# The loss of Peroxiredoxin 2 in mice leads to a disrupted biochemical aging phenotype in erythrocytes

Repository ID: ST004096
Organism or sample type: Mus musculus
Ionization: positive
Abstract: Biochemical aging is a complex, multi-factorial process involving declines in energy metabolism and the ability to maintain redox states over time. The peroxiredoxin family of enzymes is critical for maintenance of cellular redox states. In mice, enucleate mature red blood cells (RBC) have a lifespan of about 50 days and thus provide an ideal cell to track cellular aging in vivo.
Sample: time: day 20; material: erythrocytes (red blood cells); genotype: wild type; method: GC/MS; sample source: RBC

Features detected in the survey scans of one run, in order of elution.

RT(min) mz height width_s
3.30 88.2 1.8e5 2
3.30 177.1 6.2e4 2
3.31 85.9 1.5e5 2
3.31 146.1 1.1e5 5
3.31 163.2 6.0e4 2
3.31 208.1 2.3e5 1
3.31 196.1 1.3e5 1
3.32 71.6 1.9e5 2
3.33 265.1 7.1e4 2
3.35 104.1 9.5e4 2
3.35 99.1 1.5e5 1
3.37 283.1 7.4e4 1
3.37 133.1 1.6e5 4
3.37 190.2 1.2e5 1
3.37 187.2 1.1e5 2
3.37 112.8 8.0e4 2
3.37 115.2 7.3e4 2
3.37 189.2 2.2e5 2
3.37 86.7 1.7e5 1
3.37 202.6 1.3e5 2
3.37 113.1 1.0e5 2
3.37 50.9 9.4e4 2
3.37 60.0 7.1e4 1
3.37 105.0 6.5e4 1
3.37 186.7 6.2e4 2
3.37 112.3 6.1e4 2
3.38 94.9 7.3e4 1
3.38 169.0 7.9e4 2
3.39 119.5 7.1e4 2
3.39 200.1 6.9e4 2
3.39 51.1 9.1e4 5
3.39 205.9 8.2e4 3
3.39 96.0 8.1e4 2
3.39 93.1 6.0e4 2
3.40 221.2 8.3e4 3
3.40 118.9 7.7e4 3
3.40 78.9 6.1e4 4
3.40 80.8 6.0e4 1
3.40 84.9 1.9e5 3
3.41 155.9 1.3e5 2
